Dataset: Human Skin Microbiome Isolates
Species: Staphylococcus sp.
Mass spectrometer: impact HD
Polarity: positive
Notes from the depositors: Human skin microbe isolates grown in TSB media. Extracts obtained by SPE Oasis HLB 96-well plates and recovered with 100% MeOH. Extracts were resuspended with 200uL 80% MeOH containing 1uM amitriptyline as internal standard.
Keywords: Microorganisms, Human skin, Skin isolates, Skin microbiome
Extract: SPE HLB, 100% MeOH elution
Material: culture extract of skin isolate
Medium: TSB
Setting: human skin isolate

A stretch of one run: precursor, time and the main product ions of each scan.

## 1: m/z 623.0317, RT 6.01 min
mz,intensity
269.9231,58
289.9295,61
291.9254,37
329.9470,47
331.9426,118
333.9400,39
351.9504,101
353.9442,57
373.9551,38
391.9677,35
393.9629,244
395.9597,44
413.9708,157
415.9667,128
455.9832,222
457.9785,65
475.9895,226
477.9853,411
540.0040,999
541.0051,86
558.0153,342
623.0316,802

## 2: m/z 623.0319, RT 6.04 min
mz,intensity
125.9624,36
269.9225,39
287.9341,46
289.9303,69
290.9130,38
291.9260,37
331.9429,127
333.9378,38
351.9507,89
353.9468,54
373.9537,48
393.9627,207
413.9700,136
415.9659,132
455.9809,171
457.9771,64
475.9897,222
477.9848,358
540.0027,999
541.0045,97
558.0139,369
623.0323,850

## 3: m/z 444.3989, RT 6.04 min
mz,intensity
83.0514,15
111.0834,13
311.2832,999
312.2859,272
313.2893,26
325.2982,109
326.2999,30
444.3970,90

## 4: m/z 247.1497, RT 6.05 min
mz,intensity
83.0262,40
98.0260,47
120.0516,212
124.0569,999
148.0605,177
153.0371,60
154.0459,136

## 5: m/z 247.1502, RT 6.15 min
mz,intensity
70.0276,108
103.0190,54
107.0280,62
120.0507,225
124.0571,999
125.0602,150
148.0599,317
149.0683,57
153.0422,74
154.0484,240
165.0873,97
217.1111,62

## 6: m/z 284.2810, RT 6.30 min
mz,intensity
88.0406,146
95.0516,55
105.0349,50
107.0536,63
284.2806,999

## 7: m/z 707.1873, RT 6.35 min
mz,intensity
381.2902,46
705.3766,23
707.1890,999

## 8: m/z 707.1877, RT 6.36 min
mz,intensity
225.0220,17
326.2028,17
353.2605,17
355.0576,15
381.2933,21
382.2903,16
523.4694,21
707.1888,999

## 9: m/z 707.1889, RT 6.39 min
mz,intensity
223.0424,28
381.2937,38
449.1466,28
705.5131,119
707.1885,999

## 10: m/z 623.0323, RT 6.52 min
mz,intensity
125.9614,44
269.9236,45
289.9291,87
290.9138,41
291.9250,45
329.9466,40
331.9428,125
333.9372,42
351.9500,102
373.9561,51
393.9625,256
395.9584,44
413.9713,158
415.9660,146
455.9829,214
457.9796,68
475.9895,243
477.9851,422
540.0042,999
541.0054,88
558.0151,335
623.0319,909

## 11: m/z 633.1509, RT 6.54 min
mz,intensity
194.9830,22
207.0092,13
223.0447,60
225.0249,21
225.0424,25
261.1081,14
267.9877,13
282.0435,14
284.9953,52
286.9930,37
299.0493,30
300.0547,30
301.0439,30
341.1740,16
343.0023,14
355.0594,74
356.0660,31
357.0574,109
361.0229,22
371.0948,14
431.0836,16
633.1491,999

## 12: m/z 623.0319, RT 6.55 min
mz,intensity
269.9217,60
289.9295,73
290.9131,45
329.9464,53
331.9426,142
333.9399,44
351.9503,91
353.9450,55
373.9580,43
393.9629,252
395.9593,46
413.9700,182
415.9663,148
455.9826,247
457.9772,74
475.9882,253
477.9846,397
478.9843,43
540.0036,999
541.0062,89
558.0153,340
623.0324,889

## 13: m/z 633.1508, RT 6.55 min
mz,intensity
223.0456,51
224.0453,17
225.0377,35
266.9809,15
268.9758,14
281.0360,18
284.9942,32
285.9972,13
286.9998,22
299.0540,19
300.0490,32
301.0461,71
355.0587,61
356.0597,47
357.0555,100
358.0591,32
359.0232,13
360.0204,12
361.0155,20
372.0950,13
373.0863,12
633.1486,999

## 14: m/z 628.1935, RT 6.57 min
mz,intensity
73.0080,87
149.0182,101
167.0323,69
223.0451,511
224.0459,105
225.0245,283
266.9849,149
281.0367,126
284.9958,363
285.9986,84
286.9948,68
299.0493,559
300.0476,107
301.0457,77
341.0067,67
355.0599,999
356.0608,430
357.0580,225
359.0196,244
360.0172,91
371.0894,155
372.0954,83

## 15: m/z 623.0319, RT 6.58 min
mz,intensity
125.9621,42
269.9232,43
289.9302,78
290.9138,47
311.9360,46
331.9426,125
351.9513,87
352.9384,43
353.9443,50
373.9561,42
393.9629,237
395.9592,46
413.9703,164
415.9655,134
455.9829,217
457.9792,62
475.9893,229
477.9848,414
540.0042,999
541.0046,105
558.0141,317
623.0317,890

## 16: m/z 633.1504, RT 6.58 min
mz,intensity
73.0091,18
223.0453,37
224.0435,19
225.0401,40
226.0250,19
266.9828,15
267.9862,14
281.0358,14
283.0359,15
284.9961,34
285.9958,24
286.9912,50
299.0481,22
300.0510,20
301.0492,21
355.0570,45
356.0587,39
357.0593,106
358.0598,38
361.0160,26
373.0908,26
633.1489,999

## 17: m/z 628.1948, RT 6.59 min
mz,intensity
73.0089,104
167.0301,90
207.0125,79
223.0443,400
224.0455,179
225.0245,295
266.9847,162
281.0391,243
284.9968,484
285.9960,125
286.9931,91
299.0479,537
300.0486,100
301.0471,77
341.0104,109
355.0595,999
356.0614,398
357.0543,202
359.0184,270
360.0214,75
371.0938,149
429.0808,75

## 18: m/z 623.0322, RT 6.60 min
mz,intensity
269.9221,57
287.9320,44
289.9287,88
290.9138,46
329.9479,51
331.9443,148
333.9376,43
351.9500,94
353.9455,47
355.0607,49
393.9629,292
395.9589,52
413.9709,161
415.9657,162
455.9825,224
457.9770,69
475.9889,239
477.9848,408
540.0037,999
541.0062,74
558.0155,329
623.0323,807

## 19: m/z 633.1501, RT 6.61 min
mz,intensity
207.0086,21
223.0453,72
224.0465,30
225.0407,63
227.0257,31
266.9854,18
268.9823,31
281.0364,42
283.0330,32
284.9965,60
285.9988,38
286.9944,55
299.0479,63
300.0532,31
301.0456,66
355.0592,72
356.0601,97
357.0584,136
358.0641,35
361.0127,41
373.0881,25
633.1506,999

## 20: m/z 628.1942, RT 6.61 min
mz,intensity
73.0095,106
149.0179,98
167.0310,86
223.0445,576
224.0453,125
225.0249,212
226.0240,81
266.9841,134
281.0349,144
284.9957,493
285.9978,155
299.0479,500
300.0493,153
341.0043,119
355.0595,999
356.0594,351
357.0573,176
359.0193,290
360.0186,107
371.0948,128
372.0956,76
373.0781,105

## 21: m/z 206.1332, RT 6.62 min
mz,intensity
79.0162,104
103.0212,112
105.0373,999
118.0341,46
122.0654,45
150.0400,55

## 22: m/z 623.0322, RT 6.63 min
mz,intensity
269.9219,47
289.9308,81
329.9489,45
331.9426,152
333.9402,52
351.9500,95
353.9470,51
373.9536,59
393.9626,247
395.9588,54
413.9708,158
415.9671,137
455.9826,190
457.9769,63
475.9891,227
477.9855,365
540.0035,999
541.0072,108
558.0145,312
620.4111,86
620.9097,52
623.0319,840

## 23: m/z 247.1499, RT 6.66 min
mz,intensity
65.9956,28
98.0267,36
107.0282,164
120.0504,163
121.0546,53
124.0573,999
125.0605,62
148.0598,309
154.0486,60
165.0900,120
172.0882,51
189.0929,34

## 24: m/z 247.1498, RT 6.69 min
mz,intensity
70.0267,61
98.0258,80
107.0288,71
108.0350,27
120.0498,185
121.0532,28
124.0577,999
125.0595,57
148.0602,368
149.0641,25
153.0413,27
154.0475,152
165.0885,37
189.0916,25
217.1121,27

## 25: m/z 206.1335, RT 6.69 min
mz,intensity
79.0175,118
103.0219,163
105.0377,999
118.0356,46

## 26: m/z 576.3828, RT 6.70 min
mz,intensity
89.0238,34
211.1221,28
251.1329,30
326.1973,29
461.2833,24
474.7357,34
573.4335,31
576.3822,999

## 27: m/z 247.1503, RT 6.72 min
mz,intensity
70.0260,24
98.0270,42
107.0272,34
120.0512,144
124.0573,999
125.0604,29
148.0603,236
154.0480,82
165.0889,110
174.1099,29

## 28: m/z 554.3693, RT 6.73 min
mz,intensity
151.1268,41
183.0916,58
200.1188,54
212.0811,48
223.0450,54
229.1361,226
245.0955,220
263.1226,122
283.1320,48
283.2527,88
311.1351,42
326.1971,432
327.2019,95
355.0603,73
360.1844,265
551.2803,57
551.5005,48
551.6287,159
552.2833,62
552.3763,44
552.6358,111
554.3674,999

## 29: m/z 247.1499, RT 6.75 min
mz,intensity
65.9945,55
70.0270,39
83.0231,44
98.0264,48
107.0289,53
120.0510,116
124.0576,999
125.0624,62
148.0606,283
149.0593,21
154.0476,136
165.0878,115

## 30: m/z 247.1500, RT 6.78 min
mz,intensity
70.0260,20
98.0280,37
107.0287,29
120.0504,146
124.0574,999
125.0595,58
148.0612,232
154.0479,58
165.0901,90
189.0936,18

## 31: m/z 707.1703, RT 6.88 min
mz,intensity
223.0442,65
224.0435,36
225.0244,31
281.0377,23
282.0356,33
284.9949,29
286.9948,34
297.0652,26
299.0476,78
300.0482,38
301.0462,29
355.0581,85
356.0595,81
357.0570,109
358.0586,45
359.0143,52
360.0214,49
361.0181,38
371.0911,30
373.0904,32
431.0776,44
707.1714,999

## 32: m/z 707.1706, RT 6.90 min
mz,intensity
73.0094,23
223.0454,81
224.0454,32
225.0252,38
227.0219,19
284.9954,57
285.9972,37
286.9936,34
299.0498,48
300.0485,36
301.0464,46
343.0060,20
355.0593,92
356.0608,80
357.0577,164
358.0584,28
359.0186,57
360.0221,39
361.0194,48
373.0876,24
431.0772,20
707.1702,999

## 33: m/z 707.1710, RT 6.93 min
mz,intensity
149.0181,33
223.0454,48
225.0298,22
225.0399,30
227.0267,24
284.9969,48
285.9964,25
286.9924,26
299.0487,65
300.0519,40
301.0471,52
355.0609,71
356.0614,78
357.0584,120
358.0567,31
359.0208,30
360.0205,34
361.0190,47
371.0929,23
373.0872,27
431.0819,42
707.1707,999

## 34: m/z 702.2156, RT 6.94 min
mz,intensity
167.0307,107
223.0446,424
224.0440,112
225.0250,174
266.9851,91
281.0387,167
284.9949,473
285.9973,82
297.0703,149
299.0480,454
300.0494,138
341.0068,202
355.0600,999
356.0605,397
357.0584,248
359.0195,496
360.0189,197
371.0929,258
372.0933,92
429.0814,243
430.0831,97
431.0830,87

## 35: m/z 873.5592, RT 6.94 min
mz,intensity
97.0682,9
617.2918,8
631.3339,13
645.3499,16
707.1691,17
708.1711,10
873.5594,999

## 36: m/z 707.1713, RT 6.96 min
mz,intensity
194.9809,37
207.0162,39
223.0449,64
225.0403,33
268.9809,30
284.7991,30
285.0035,48
285.9942,29
299.0514,44
301.0473,32
343.0113,31
355.0587,82
356.0610,91
357.0588,156
358.0578,33
360.0184,34
361.0084,42
707.1685,999

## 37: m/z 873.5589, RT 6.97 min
mz,intensity
123.0104,9
286.2277,11
617.3165,16
631.3307,26
645.3445,13
646.3468,12
870.5187,9
873.5582,999

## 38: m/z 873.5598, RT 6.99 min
mz,intensity
239.0748,7
325.1114,7
617.3136,22
618.3176,10
631.3326,24
632.3231,9
645.3434,25
646.3431,10
711.5139,7
873.5597,999

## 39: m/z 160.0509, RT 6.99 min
mz,intensity
115.0219,144
116.0221,53
117.0250,136
130.0357,999
131.0414,71
132.0539,184
143.0468,240
144.0493,65
158.0368,99
160.0501,312

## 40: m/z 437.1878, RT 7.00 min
mz,intensity
183.1263,106
229.1365,95
435.1940,52
435.3805,142
437.1877,999

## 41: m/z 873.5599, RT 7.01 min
mz,intensity
299.2487,11
355.0570,16
617.3182,22
631.3372,29
645.3558,20
646.3591,13
704.4606,11
873.5583,999

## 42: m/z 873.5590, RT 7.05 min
mz,intensity
355.0568,26
617.3149,36
645.3460,37
873.5614,999

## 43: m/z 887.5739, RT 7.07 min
mz,intensity
127.0093,9
229.1375,18
299.2460,7
383.2230,8
627.3455,7
645.3413,12
725.5292,12
887.5746,999

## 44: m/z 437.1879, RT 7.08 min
mz,intensity
303.1047,53
435.2744,74
435.3723,102
437.1898,999

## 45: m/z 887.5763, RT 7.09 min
mz,intensity
370.2528,6
383.2196,10
645.3466,19
887.5753,999

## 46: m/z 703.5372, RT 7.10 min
mz,intensity
84.9935,85
95.0514,112
96.9956,76
108.9973,153
109.0703,129
111.0849,102
123.0870,90
127.0104,266
137.1040,177
145.0221,455
151.1225,83
207.1921,232
225.2027,231
243.2145,134
299.0497,64
299.2456,241
300.2522,74
355.0586,88
369.2542,999
370.2578,205
387.2651,314
388.2678,93

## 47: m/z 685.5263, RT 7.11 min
mz,intensity
80.9979,79
81.0329,116
95.0530,57
97.0674,50
108.9965,80
109.0694,115
123.0885,54
127.0078,160
137.1037,106
151.1202,51
207.1898,137
225.2011,94
230.0957,193
231.0988,60
243.1177,281
243.2145,110
299.2457,668
300.2478,202
327.2417,179
356.2140,68
369.2549,999
370.2569,231

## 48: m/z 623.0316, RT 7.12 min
mz,intensity
269.9223,50
289.9288,72
290.9149,54
291.9255,40
329.9482,42
331.9442,134
333.9385,50
351.9502,100
353.9462,53
373.9555,58
393.9633,249
395.9582,43
413.9697,158
415.9657,153
455.9824,217
457.9767,61
475.9896,246
477.9850,392
540.0040,999
541.0057,100
558.0155,348
623.0317,830

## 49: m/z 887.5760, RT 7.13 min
mz,intensity
370.2561,5
383.2254,6
645.3481,19
646.3494,6
887.5750,999

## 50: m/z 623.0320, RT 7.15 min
mz,intensity
125.9624,40
269.9214,58
289.9310,70
290.9156,38
311.9355,44
331.9420,115
351.9507,90
352.9362,42
353.9472,45
373.9561,46
393.9625,256
395.9600,51
413.9716,159
415.9658,158
455.9828,210
457.9775,66
475.9903,232
477.9852,407
540.0032,999
541.0065,97
558.0146,355
623.0323,915

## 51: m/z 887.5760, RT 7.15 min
mz,intensity
383.2178,12
617.3174,7
645.3444,17
646.3561,6
887.5754,999

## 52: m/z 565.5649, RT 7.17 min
mz,intensity
190.8804,19
199.0894,21
281.2789,153
282.2648,999
283.2686,202
284.2734,42
299.2939,203
300.2916,38
309.3132,203
310.2993,844
311.3002,252
312.3076,48
327.3235,166
328.3297,93
329.3327,19
563.3885,23
565.5679,47

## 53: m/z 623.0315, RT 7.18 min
mz,intensity
125.9624,48
269.9217,55
289.9301,80
290.9135,46
291.9266,52
331.9440,118
333.9386,54
351.9504,98
353.9450,52
373.9538,49
393.9626,251
395.9590,45
413.9699,153
415.9664,150
455.9825,220
457.9775,68
475.9890,221
477.9841,381
540.0036,999
541.0069,99
558.0155,345
623.0315,845

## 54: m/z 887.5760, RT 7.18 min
mz,intensity
383.2227,6
631.3386,6
645.3468,10
646.3501,5
887.5753,999

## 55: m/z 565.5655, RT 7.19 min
mz,intensity
86.0593,18
281.2812,165
282.2661,875
283.2697,205
284.2812,34
285.2861,22
299.2910,252
300.2982,34
309.3139,131
310.2986,999
311.2998,235
312.3129,44
327.3236,188
328.3271,42
565.5701,53

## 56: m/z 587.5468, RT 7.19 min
mz,intensity
233.1334,16
437.1912,19
475.9868,24
558.0229,60
559.0157,16
585.4369,18
586.0414,29
587.5460,999

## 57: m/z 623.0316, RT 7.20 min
mz,intensity
269.9218,48
289.9294,77
290.9131,41
291.9257,45
329.9461,44
331.9431,110
333.9393,41
351.9507,106
353.9465,55
373.9560,54
393.9629,264
395.9608,46
413.9702,163
415.9658,165
455.9824,192
457.9779,56
475.9900,251
477.9856,373
540.0038,999
541.0060,91
558.0154,344
623.0317,866

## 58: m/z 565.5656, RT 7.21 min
mz,intensity
209.0621,22
281.2816,181
282.2646,897
283.2690,213
284.2765,64
299.2928,197
300.2961,67
309.3154,146
310.2982,999
311.3019,288
312.3075,56
327.3255,195
328.3264,24
565.5643,63

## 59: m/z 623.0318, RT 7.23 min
mz,intensity
247.9170,40
269.9221,44
287.9340,45
289.9291,79
290.9134,40
329.9476,48
331.9427,127
351.9502,94
353.9441,47
373.9563,55
393.9642,244
395.9591,42
413.9704,136
415.9670,141
455.9828,205
457.9781,65
475.9888,246
477.9857,377
540.0032,999
541.0058,87
558.0157,335
623.0312,749

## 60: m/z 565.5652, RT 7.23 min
mz,intensity
217.1121,13
281.2827,153
282.2658,999
283.2678,222
284.2657,29
299.2930,160
300.2969,65
309.3147,167
310.2984,997
311.3031,262
312.3112,46
327.3258,176
328.3306,60
563.3717,22
565.5643,103
